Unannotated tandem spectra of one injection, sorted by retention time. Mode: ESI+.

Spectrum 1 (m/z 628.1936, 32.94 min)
355.070/999
223.064/369
356.071/341
285.010/240
299.062/235
357.068/210
359.029/203
267.000/145
281.052/136
73.047/127
341.019/106
371.102/88
224.065/71
360.029/68
207.033/65
300.063/63
429.089/61
286.011/59
225.043/59
358.069/52
297.083/40
225.061/40

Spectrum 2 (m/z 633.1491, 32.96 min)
633.151/999
357.069/137
356.071/80
358.070/67
355.070/67
223.064/50
366.374/47
73.047/32
225.062/31
287.008/28
361.027/27
301.060/27
285.010/26
359.067/25
266.999/22
268.997/21
299.063/21
224.065/20
300.063/19
343.017/18
283.049/17
286.011/17

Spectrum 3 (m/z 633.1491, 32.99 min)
633.151/999
357.069/141
356.071/87
358.069/77
355.070/73
366.373/61
223.065/47
225.061/39
287.008/38
73.047/33
361.027/32
224.066/32
285.010/31
359.067/29
301.060/28
299.062/24
286.011/21
360.029/20
281.052/19
300.062/19
268.997/18
266.999/18

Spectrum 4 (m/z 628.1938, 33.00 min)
355.070/999
223.064/364
356.071/350
285.010/253
299.062/221
357.068/219
359.029/206
267.000/149
73.047/134
281.052/128
341.019/93
371.102/87
224.065/72
225.043/69
360.029/65
300.063/59
207.033/57
429.089/56
286.010/53
297.082/44
358.070/40
287.008/40

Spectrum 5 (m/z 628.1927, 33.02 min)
355.070/999
223.064/360
356.071/353
285.010/256
299.062/229
357.069/217
359.029/213
267.000/141
73.047/120
281.051/115
371.101/95
341.018/84
360.029/80
224.065/76
225.043/70
207.032/70
286.010/69
300.063/66
429.088/61
361.027/45
358.069/42
287.007/35

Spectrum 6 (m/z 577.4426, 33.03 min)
229.199/999
230.202/150
577.445/146
101.071/106
383.316/99
355.284/90
411.348/89
307.232/75
377.268/70
405.298/62
85.101/37
433.330/35
71.086/32
127.112/32
412.351/30

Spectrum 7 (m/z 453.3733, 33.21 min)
410.437/999
453.374/814
411.441/427
285.185/240
228.232/186
451.399/152
95.086/137
101.071/93
109.101/91
286.190/79
412.441/65
85.101/61
397.325/60
415.281/49
229.238/48
302.148/46
123.116/45
97.101/45
137.133/44
107.085/43
313.316/42
59.059/41

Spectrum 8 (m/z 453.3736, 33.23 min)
410.436/999
453.374/759
285.186/581
411.442/237
451.400/146
71.086/139
228.233/114
286.189/97
83.084/82
284.178/80
412.443/76
409.349/75
95.085/68
97.102/67
211.090/67
69.070/63
261.944/55
366.406/44
242.282/43
415.290/43
398.269/42
85.103/41

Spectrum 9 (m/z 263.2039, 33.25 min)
77.005/999
71.086/316
261.203/146
233.076/118
80.002/95
57.070/92
189.162/92
222.079/86
121.967/84
174.057/80
88.021/79
127.975/77
206.192/75
244.217/71
261.131/71
90.974/69
190.033/69
232.077/69
245.228/69
235.899/65
95.084/64
150.975/64

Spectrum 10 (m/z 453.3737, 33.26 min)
453.375/999
410.436/872
285.187/371
411.440/340
228.233/265
83.086/167
229.235/102
415.279/102
212.236/97
89.060/88
451.403/87
69.046/85
413.263/80
109.102/75
81.069/73
111.116/73
125.133/72
241.161/68
95.086/66
101.072/65
284.180/63
411.366/57

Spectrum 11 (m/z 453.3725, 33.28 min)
453.374/999
410.436/859
285.186/580
411.440/287
228.233/237
286.189/155
412.443/124
451.397/67
95.085/58
111.117/54
409.353/46
450.391/45
366.410/45
397.324/42
413.449/40
409.343/38
69.046/38
123.117/38
101.074/37
81.070/37
97.100/34
203.145/34

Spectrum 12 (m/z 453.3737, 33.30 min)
453.374/999
410.438/627
285.186/427
411.440/287
228.232/150
286.190/98
71.085/69
212.239/61
284.179/57
412.442/56
451.397/54
451.415/51
282.184/47
410.353/45
125.132/44
229.237/41
83.086/40
69.044/39
81.069/39
395.226/38
243.933/37
111.117/36

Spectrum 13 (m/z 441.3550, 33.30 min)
441.355/999
226.252/328
380.425/257
212.238/127
381.427/98
318.228/87
439.396/51
58.065/49
107.071/47
227.257/44
357.148/42
57.070/39
71.086/39
240.271/37
213.240/34
83.086/31
371.160/30
69.069/28
85.102/24
90.977/22
275.052/20
352.393/19

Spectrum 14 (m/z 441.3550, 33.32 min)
441.356/999
380.425/264
226.253/244
212.238/208
318.230/87
227.257/61
381.430/58
71.085/55
85.101/54
58.064/49
97.102/35
382.436/32
206.104/30
69.069/27
378.408/27
213.244/25
101.071/19
83.086/18
90.977/17
123.116/17
245.193/16
384.258/16

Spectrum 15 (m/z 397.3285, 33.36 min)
397.329/999
329.242/142
394.348/86
395.351/53
97.101/36
95.084/32
381.322/31
85.101/30
229.974/29
101.071/28
283.261/26
327.230/25
227.180/24
395.314/24
380.103/24
57.071/20
73.029/18
395.276/18
189.129/17
83.085/17
330.248/17
83.051/17

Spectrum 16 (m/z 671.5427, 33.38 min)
671.544/999
603.496/28
101.071/14
283.265/11
604.502/11
355.066/9
211.085/8
265.177/8
85.101/7
299.061/7
475.340/6
237.147/6
669.414/6
115.076/6
227.128/5

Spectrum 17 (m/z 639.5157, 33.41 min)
639.518/999
211.088/342
473.181/187
636.654/130
635.656/124
283.263/124
475.180/107
577.446/106
294.821/103
423.198/90
296.820/75
229.198/70
263.204/63
425.198/61
212.091/58
311.295/47
88.076/47
366.373/46
637.653/45
227.128/40
284.267/35
367.377/34

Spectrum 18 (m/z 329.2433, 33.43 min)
327.383/999
326.380/762
101.071/290
327.234/181
90.976/164
327.179/105
268.260/97
237.119/94
309.065/90
59.991/86
87.056/82
143.163/80
144.045/80
186.223/80
190.984/78
139.113/76
159.047/76
196.168/76
299.078/76
88.077/75
79.055/73
81.070/73

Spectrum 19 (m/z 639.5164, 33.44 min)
639.519/999
211.087/253
294.822/87
475.182/85
423.200/82
367.379/79
194.008/77
577.444/75
229.199/66
473.183/64
283.263/62
296.818/62
263.203/59
354.339/55
101.071/54
635.659/49
366.375/46
636.661/41
637.661/36
330.246/34
366.161/28
405.300/27

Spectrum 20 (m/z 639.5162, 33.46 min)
639.518/999
211.087/187
636.658/107
473.182/105
577.442/98
294.822/74
101.071/66
283.263/64
423.203/56
635.658/39
475.179/36
263.207/35
194.010/30
367.377/28
411.348/27
366.374/27
113.132/26
88.077/26
317.838/25
637.662/23
368.378/21
311.295/20

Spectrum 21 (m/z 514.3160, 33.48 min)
514.317/999
345.190/543
207.162/340
101.071/233
263.206/226
512.401/191
471.363/176
511.399/176
346.195/172
208.170/163
192.139/159
343.229/139
85.101/97
475.396/94
99.081/92
289.146/88
473.379/87
347.185/77
88.076/74
271.204/66
233.155/65
387.366/63

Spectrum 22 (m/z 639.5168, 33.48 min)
639.518/999
211.087/230
577.445/108
294.822/58
311.293/58
88.077/50
284.269/47
636.663/42
212.092/42
475.183/38
473.179/37
423.204/35
635.655/35
366.372/31
637.669/30
101.071/26
194.011/24
474.184/24
283.265/23
505.349/23
424.201/22
263.203/20

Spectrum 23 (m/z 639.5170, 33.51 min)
639.518/999
577.446/116
211.087/100
294.820/56
283.263/56
636.659/47
309.278/42
355.285/40
367.376/39
635.656/39
311.295/38
354.337/34
366.374/34
473.183/33
355.341/28
368.378/28
377.270/27
296.820/25
101.071/24
88.076/23
297.225/21
285.272/20

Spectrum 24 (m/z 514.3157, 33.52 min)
514.317/999
101.071/275
345.190/243
511.400/227
208.169/173
263.204/139
512.402/138
207.163/106
224.165/90
124.087/89
473.380/88
344.181/74
97.064/72
329.212/70
192.139/69
346.190/61
211.086/58
233.155/57
89.061/46
344.233/44
458.255/43
425.383/42

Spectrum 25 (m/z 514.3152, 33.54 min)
514.317/999
101.071/368
345.190/319
124.088/232
207.162/218
511.397/206
263.204/180
208.171/143
346.192/125
475.391/121
473.376/114
277.143/106
85.101/102
313.218/100
343.225/93
149.023/85
344.181/83
471.362/81
512.397/74
90.976/72
224.163/68
209.175/67

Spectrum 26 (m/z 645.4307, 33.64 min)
577.444/999
578.449/472
377.268/321
355.284/298
461.363/155
439.379/129
579.454/85
378.270/72
356.289/54
85.101/50
101.070/50
462.363/50
440.383/44
211.085/44
90.977/42
413.267/37
71.086/36
117.091/32

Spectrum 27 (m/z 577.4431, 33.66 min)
355.285/999
577.445/842
377.266/570
219.102/452
229.198/359
439.379/345
251.128/297
461.361/226
237.113/214
356.288/186
209.118/174
109.101/134
378.271/133
440.379/127
101.071/103
406.216/99
284.241/81
407.208/81
220.106/80
99.081/80
183.175/79
71.086/78

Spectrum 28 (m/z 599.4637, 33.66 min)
433.243/999
599.465/973
211.087/180
434.244/177
432.234/163
383.259/149
229.200/95
435.240/90
597.343/56
431.155/54
361.186/49
429.159/49
101.071/48
483.380/44
597.510/42
260.967/38
569.452/36
384.260/35
224.834/32

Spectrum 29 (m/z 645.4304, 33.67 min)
577.445/999
377.267/284
578.448/259
355.285/207
439.379/167
461.361/98
579.451/63
90.977/63
88.076/55
440.384/52
356.288/49
378.271/47
462.368/46
85.101/32
211.087/32

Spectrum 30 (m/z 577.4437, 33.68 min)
355.285/999
577.445/705
219.103/665
251.128/479
439.378/450
377.267/418
229.199/346
237.112/314
356.288/192
99.081/178
378.270/175
284.241/164
461.362/159
71.085/117
209.118/116
406.214/112
183.175/105
440.383/97
195.099/95
95.086/83
252.133/81
575.408/75

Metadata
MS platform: maXis
Study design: Paired omics dataset of Pseudomonas, Streptomyces and Nocardia strains grown in different media, with medium controls and blanks. Metabolites were profiled by LC-MS for molecular networking.
Sample: run type: blank
Dataset: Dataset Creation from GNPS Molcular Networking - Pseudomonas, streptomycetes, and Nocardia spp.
